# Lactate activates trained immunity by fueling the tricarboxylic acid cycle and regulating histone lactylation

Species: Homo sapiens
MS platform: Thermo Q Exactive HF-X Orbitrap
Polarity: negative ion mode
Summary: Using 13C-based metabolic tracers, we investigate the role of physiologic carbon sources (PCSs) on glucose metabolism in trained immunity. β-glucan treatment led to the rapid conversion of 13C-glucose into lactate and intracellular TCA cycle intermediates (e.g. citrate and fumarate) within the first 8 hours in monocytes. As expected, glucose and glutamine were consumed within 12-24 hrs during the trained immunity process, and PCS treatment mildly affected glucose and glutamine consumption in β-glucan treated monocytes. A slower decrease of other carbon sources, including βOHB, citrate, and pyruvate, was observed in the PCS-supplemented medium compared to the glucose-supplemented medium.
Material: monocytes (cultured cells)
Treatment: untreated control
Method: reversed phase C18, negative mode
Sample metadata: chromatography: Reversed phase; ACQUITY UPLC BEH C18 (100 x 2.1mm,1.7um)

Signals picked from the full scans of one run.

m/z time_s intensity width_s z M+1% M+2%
290.107 302 1.6e4 4 1 12 -
252.074 302 4.0e3 2 - - -
215.129 303 4.9e4 3 1 13 -
178.018 303 5.1e3 6 - - -
151.027 303 5.6e4 5 1 5 -
187.862 303 4.1e4 13 - - -
158.847 303 8.9e3 133 - - -
191.856 303 4.9e3 53 - - -
197.890 303 4.0e3 93 - - -
279.124 303 3.8e3 5 - - -
164.837 304 3.8e4 95 - - -
167.022 304 1.3e4 3 - - -
321.121 304 8.8e3 4 1 15 -
294.102 304 3.9e3 3 - - -
378.125 304 5.3e3 3 - - -
161.046 305 3.1e4 2 - - -
269.046 305 6.4e3 4 - - -
250.112 305 9.0e3 3 - - -
370.134 305 7.0e3 6 - - -
189.859 306 2.8e4 100 - - -
305.097 306 5.1e3 5 - - -
269.938 307 5.3e3 31 - - -
314.209 307 4.6e3 3 - - -
270.081 307 1.7e4 3 1 13 -
284.097 307 9.0e3 4 - - -
242.140 307 6.6e3 4 - - -
303.103 307 4.3e3 4 - - -
271.004 308 6.6e3 11 - - -
256.050 308 4.2e3 30 - - -
208.985 308 2.6e4 32 - - -
225.114 308 1.8e4 7 1 21 -
256.065 308 9.4e3 3 - - -
151.062 308 5.9e3 8 - - -
178.018 308 5.4e3 4 - - -
166.834 309 4.9e3 51 - - -
191.995 309 2.6e4 41 - - -
284.079 309 1.3e4 3 1 18 -
186.114 309 1.3e4 4 1 14 -
181.967 309 1.1e4 31 - - -
172.868 309 8.8e3 166 - - -
198.050 309 6.2e3 34 - - -
183.964 309 3.9e3 22 - - -
363.106 310 8.0e3 3 - - -
161.046 310 2.5e4 3 - - -
337.087 310 7.0e3 3 - - -
207.103 311 4.2e3 8 - - -
214.145 312 1.1e4 3 1 25 -
286.001 312 4.2e3 3 - - -
392.197 312 2.8e4 3 1 19 28
171.103 313 2.6e4 4 1 11 -
166.088 313 5.4e3 3 - - -
157.088 314 1.8e4 4 1 9 -
151.062 314 6.1e3 3 - - -
227.129 315 1.9e4 4 1 16 -
258.081 315 1.1e4 4 - - -
352.098 315 5.5e3 3 - - -
246.081 315 3.7e4 3 1 11 5
276.092 315 7.4e3 3 - - -
165.056 315 6.1e3 13 - - -
348.204 315 5.5e3 3 - - -
277.156 315 4.9e3 5 - - -
254.887 315 4.2e3 18 - - -
159.103 316 1.9e4 3 1 10 -
159.057 316 4.5e3 3 - - -
276.125 317 7.9e3 4 - - -
231.124 317 4.5e3 3 - - -
361.199 317 4.4e3 8 - - -
242.140 317 7.6e3 4 - - -
349.003 318 6.0e3 4 - - -
251.094 318 5.0e3 4 - - -
218.032 318 8.2e3 3 - - -
269.151 318 4.6e3 4 - - -
187.861 319 3.4e4 2 - - -
211.098 319 4.4e3 4 - - -
208.062 319 6.8e3 6 - - -
151.062 319 5.4e3 3 - - -
191.995 319 1.5e4 7 - - -
329.962 320 1.9e4 3 1 11 61
276.092 320 3.4e4 3 1 15 5
151.062 321 4.6e3 2 - - -
270.901 321 2.0e4 3 - - -
272.898 321 2.0e4 3 - - -
334.134 321 1.3e4 6 1 21 -
235.098 321 4.6e3 4 - - -
244.065 322 1.4e4 3 - - -
274.895 322 7.8e3 3 - - -
169.088 323 3.9e4 1 - - -
187.862 323 3.5e4 3 - - -
388.144 323 6.8e3 9 1 22 -
151.062 323 5.6e3 6 - - -
245.140 324 2.1e4 4 1 12 -
183.103 324 5.8e3 5 - - -
278.107 325 2.7e4 4 1 12 6
336.038 325 2.6e4 3 1 16 11
225.008 325 4.1e3 2 - - -
259.113 325 4.3e3 9 - - -
203.129 325 3.8e3 7 - - -
328.123 326 1.1e4 4 1 21 -
225.008 326 8.3e3 2 - - -
277.156 326 5.2e3 4 - - -
171.103 326 4.0e4 3 1 10 -
187.861 327 3.3e4 4 - - -
228.070 327 4.0e3 4 - - -
197.119 327 1.3e4 4 - - -
279.124 327 4.1e3 11 - - -
370.134 329 7.3e3 7 - - -
164.958 329 7.1e3 155 - - -
162.934 329 5.9e3 93 - - -
236.097 329 5.3e3 2 - - -
151.041 329 2.9e4 4 1 10 -
207.103 329 5.4e3 4 - - -
151.062 329 5.2e3 3 - - -
159.103 330 3.3e4 4 1 7 -
250.076 330 1.1e4 6 - - -
216.070 331 1.0e4 4 - - -
232.029 331 9.8e3 5 - - -
313.120 331 4.3e3 3 - - -
192.929 331 4.3e3 130 - - -
305.126 331 5.0e4 6 - - -
151.027 331 3.2e4 7 - - -
241.054 331 3.9e3 4 - - -
377.071 331 4.5e3 4 - - -
306.129 332 8.1e3 6 - - -
270.081 332 6.8e3 3 - - -
151.062 332 6.1e3 7 - - -
278.107 332 6.0e3 3 - - -
187.862 333 3.8e4 6 - - -
242.083 334 5.8e3 3 - - -
213.056 335 1.9e4 4 1 14 -
185.119 335 1.3e4 6 1 12 -
302.107 335 7.3e3 4 - - -
297.096 335 5.3e3 3 - - -
213.077 335 1.3e4 3 1 12 -
289.131 335 7.4e3 7 - - -
229.109 335 4.6e3 3 - - -
224.062 336 1.1e4 3 - - -
207.919 337 6.0e3 107 - - -
250.112 337 4.0e3 4 - - -
292.123 337 5.2e3 4 - - -
171.103 338 3.0e4 4 1 11 -
323.137 338 6.8e3 7 - - -
248.097 339 3.0e4 7 - - -
307.142 339 1.9e4 5 1 16 -
205.087 339 1.1e4 4 - - -
316.123 339 9.9e3 4 - - -
182.897 339 7.9e3 139 - - -
151.062 339 6.2e3 8 - - -
328.123 339 5.9e3 3 - - -
291.147 339 4.6e3 9 - - -
304.123 339 4.0e3 7 - - -
151.027 339 4.1e4 6 1 7 -
180.900 339 2.2e4 51 - - -
300.185 339 4.1e3 4 - - -
184.098 340 7.0e3 4 - - -
370.134 340 5.5e3 7 - - -
264.208 340 4.0e3 6 - - -
187.861 340 3.4e4 3 - - -
353.035 340 9.6e3 4 1 19 -
387.115 340 7.3e3 67 - - -
218.964 340 5.8e3 18 - - -
224.057 340 4.3e3 5 - - -
310.214 340 4.1e3 6 - - -
313.120 341 5.2e3 3 - - -
161.046 342 2.6e4 4 - - -
286.112 342 4.9e3 4 - - -
164.928 343 6.2e3 180 - - -
187.861 343 3.4e4 2 - - -
266.950 343 7.1e3 3 - - -
268.947 343 6.9e3 3 - - -
221.082 344 2.1e4 4 1 13 -
293.097 344 1.6e4 5 1 18 -
208.098 344 5.8e3 4 - - -
293.140 345 4.3e3 4 - - -
211.134 346 5.5e3 4 - - -
203.108 346 9.4e3 4 1 24 -
230.921 346 4.0e3 66 - - -
343.141 347 2.4e4 4 1 17 -
297.135 347 8.1e3 4 1 21 -
333.112 347 7.9e3 4 - - -
187.861 348 3.3e4 4 - - -
221.119 348 1.6e4 4 1 15 -
260.097 348 1.0e4 3 - - -
151.062 348 6.1e3 4 - - -
218.122 349 7.2e3 4 - - -
207.103 349 5.7e3 4 - - -
238.078 349 4.2e3 3 - - -
209.119 350 2.4e4 2 1 16 -
191.947 350 5.2e3 91 - - -
161.046 350 3.2e4 2 - - -
292.123 350 4.6e3 3 - - -
386.213 350 4.1e3 3 - - -
165.041 351 7.4e3 3 - - -
191.108 351 4.5e3 4 - - -
161.046 352 3.7e4 2 - - -
263.129 352 4.1e3 14 - - -
239.129 352 2.3e4 3 1 16 -
197.119 352 7.5e3 4 - - -
187.861 354 3.7e4 6 - - -
297.135 354 1.4e4 4 1 18 -
343.141 354 8.4e3 5 1 21 -
333.112 354 6.4e3 4 - - -
151.062 354 6.3e3 5 - - -
228.884 354 4.0e3 77 - - -
160.843 354 5.7e3 2 - - -
152.036 355 9.3e3 6 - - -
281.140 355 4.4e3 5 - - -
241.074 355 4.0e4 3 1 14 -
189.859 356 2.3e4 29 - - -
199.134 356 1.4e4 4 1 15 -
298.909 356 4.4e3 66 - - -
183.103 357 1.3e4 4 1 12 -
151.062 357 6.6e3 6 - - -
305.140 357 5.6e3 4 - - -
250.055 357 1.1e4 4 1 15 -
213.114 358 6.3e3 9 - - -
294.135 358 6.7e3 3 - - -
330.139 358 4.3e3 4 - - -
249.033 358 4.1e3 4 - - -
229.145 359 3.8e4 4 1 13 -
161.046 359 3.7e4 3 - - -
187.861 359 3.3e4 3 - - -
228.161 359 3.3e4 4 1 11 -
181.975 359 7.1e3 23 - - -
375.214 359 4.9e3 6 - - -
372.149 359 4.6e3 4 - - -
314.107 359 4.2e3 8 - - -
205.087 360 8.3e3 4 - - -
259.155 360 7.2e3 4 - - -
219.103 360 5.1e3 4 - - -
344.155 360 6.3e3 4 1 37 -
195.103 361 5.4e3 5 - - -
169.088 361 6.4e3 6 - - -
187.098 362 1.3e4 9 - - -
296.097 362 9.6e3 3 - - -
239.093 362 4.3e3 4 - - -
167.072 362 3.9e4 3 1 9 -
187.861 362 3.5e4 7 - - -
272.097 362 1.1e4 4 - - -
284.097 363 8.3e3 3 - - -
226.145 363 8.0e3 4 - - -
245.119 363 3.9e3 3 - - -
199.134 363 1.0e4 5 1 15 -
263.129 363 6.5e3 6 - - -
274.156 363 6.1e3 4 - - -
316.123 364 8.9e3 4 - - -
203.049 364 3.8e3 3 - - -
387.240 365 1.7e4 4 1 20 -
277.908 365 6.3e3 10 - - -
308.145 366 6.2e3 8 - - -
253.051 366 4.6e4 4 1 19 -
248.900 366 3.9e3 60 - - -
151.062 367 6.1e3 8 - - -
296.893 367 5.0e3 99 - - -
151.027 368 2.2e4 6 1 9 -
208.961 368 4.6e3 84 - - -
318.139 368 4.5e3 7 - - -
307.142 368 4.0e4 7 - - -
260.097 368 3.8e4 6 1 12 5
272.097 368 1.4e4 3 - - -
366.897 368 5.5e3 88 - - -
397.188 369 3.9e3 7 - - -
221.119 369 1.4e4 4 1 14 -
187.861 370 3.2e4 4 - - -
291.147 370 7.6e3 11 - - -
151.062 370 6.9e3 2 - - -
227.129 370 1.8e4 4 1 13 -
308.899 370 7.1e3 134 - - -
249.114 370 4.4e3 5 - - -
241.039 371 9.7e3 3 - - -
338.162 371 6.6e3 4 - - -
183.103 371 4.6e4 4 1 11 -
223.029 371 2.1e4 4 - - -
281.140 372 6.4e3 4 - - -
385.224 373 7.9e3 5 - - -
368.155 373 6.1e3 4 - - -
163.077 373 5.7e3 4 - - -
152.036 374 2.7e4 4 1 8 -
314.107 374 4.3e3 5 - - -
173.119 374 2.0e4 4 1 9 -
187.134 374 1.2e4 4 - - -
282.936 374 1.0e4 118 - - -
151.062 375 5.9e3 4 - - -
348.909 375 5.8e3 111 - - -
345.229 375 5.4e3 7 - - -
161.046 375 3.6e4 3 - - -
326.904 375 1.7e4 126 - - -
243.124 375 8.4e3 3 - - -
283.156 377 1.2e4 4 1 16 -
380.158 377 1.0e4 4 1 15 -
211.134 377 7.2e3 4 - - -
187.861 379 2.8e4 2 - - -
151.062 379 5.8e3 3 - - -
248.888 379 4.5e3 103 - - -
153.093 379 4.3e3 3 - - -
189.859 380 1.9e4 30 - - -
151.062 380 6.1e3 8 - - -
370.134 380 5.4e3 5 - - -
327.218 380 4.5e3 5 - - -
183.103 380 1.2e4 4 - - -
253.145 380 5.3e3 5 - - -
165.056 381 1.2e4 4 - - -
276.092 381 4.6e3 3 - - -
284.097 381 7.9e3 3 - - -
200.130 382 6.8e3 4 - - -
250.112 382 4.0e3 3 - - -
230.086 382 8.4e3 3 - - -
245.119 383 3.9e3 4 - - -
187.861 383 3.0e4 23 - - -
161.046 384 3.4e4 8 - - -
263.129 384 5.0e3 5 - - -
289.070 384 4.6e3 4 - - -
258.916 384 1.5e4 141 - - -
199.134 384 1.3e4 5 1 12 -
385.224 384 5.9e3 4 - - -
214.949 385 7.7e3 134 - - -
207.103 386 4.0e3 9 - - -
313.120 386 5.5e3 3 - - -
350.924 386 7.9e3 85 - - -
279.124 386 6.0e3 6 - - -
229.054 387 1.2e4 2 - - -
316.123 387 8.0e3 7 - - -
383.208 387 7.4e3 10 1 27 -
329.162 387 4.8e3 7 - - -
209.119 388 6.2e3 4 - - -
262.112 388 5.1e3 7 - - -
277.145 388 5.0e3 4 - - -
151.062 388 6.4e3 6 - - -
224.028 389 8.6e3 3 - - -
201.150 389 6.1e3 5 - - -
241.039 389 2.1e4 4 - - -
236.097 389 1.2e4 4 - - -
181.088 389 9.3e3 4 - - -
280.921 389 6.0e3 105 - - -
344.155 389 5.1e3 3 - - -
287.045 389 3.9e3 6 - - -
253.145 390 7.5e3 6 - - -
320.914 390 4.3e3 30 - - -
235.134 390 3.9e3 4 - - -
328.123 390 8.3e3 4 - - -
173.119 391 3.7e4 4 1 11 -
371.245 391 5.4e3 4 - - -
197.119 391 5.1e3 4 - - -
313.120 391 4.9e3 5 - - -
269.046 392 5.8e4 4 1 15 -
374.242 392 7.7e3 4 - - -
364.213 392 6.5e3 4 - - -
242.086 393 3.0e4 4 1 14 -
391.232 393 7.6e3 4 1 18 -
206.155 393 4.2e3 4 - - -
223.134 393 1.0e4 7 - - -
264.128 393 7.0e3 4 - - -
161.046 394 3.8e4 4 - - -
313.203 394 7.3e3 5 - - -
311.187 394 5.7e3 4 - - -
324.128 394 4.7e3 3 - - -
361.152 394 4.0e3 6 - - -
242.944 394 2.3e4 132 - - -
286.112 394 1.1e4 4 - - -
151.062 394 6.6e3 2 - - -
165.067 394 4.8e3 163 - - -
273.171 395 2.0e4 4 1 13 -
310.112 395 1.8e4 4 1 19 -
236.079 395 9.2e3 4 - - -
151.062 395 6.6e3 2 - - -
188.112 395 5.2e3 3 - - -
322.914 396 4.7e3 43 - - -
195.103 396 4.6e3 4 - - -
238.145 396 3.9e3 4 - - -
211.134 396 6.2e3 7 - - -
299.027 396 5.1e3 6 - - -
276.161 396 4.1e3 5 - - -
332.860 397 4.0e3 77 - - -
163.062 397 8.3e3 347 - - -
151.062 397 5.6e3 2 - - -
177.093 397 4.8e3 4 - - -
239.129 398 1.1e4 5 1 14 -
327.182 398 5.0e3 5 - - -
310.932 398 1.0e4 114 - - -
313.120 398 6.2e3 4 - - -
310.164 399 1.2e4 4 1 19 -
281.140 399 4.9e3 7 - - -
345.158 400 1.5e4 5 1 30 -
315.182 400 9.2e3 4 1 20 -
151.062 400 6.0e3 3 - - -
368.155 400 6.0e3 4 - - -
365.198 400 5.6e3 13 - - -
266.089 400 4.9e3 4 - - -
232.879 401 5.1e3 52 - - -
200.990 401 4.5e3 10 - - -
391.213 401 3.7e4 18 1 25 -
233.119 401 6.8e3 3 - - -
151.027 402 3.0e4 5 1 5 -
351.218 402 7.9e3 4 - - -
311.187 402 5.8e3 4 - - -
277.145 402 3.8e3 10 - - -
218.059 402 1.4e4 3 - - -
220.056 402 4.9e3 3 - - -
177.056 403 4.6e3 4 - - -
316.123 403 2.1e4 5 - - -
243.160 404 4.7e4 3 1 14 -
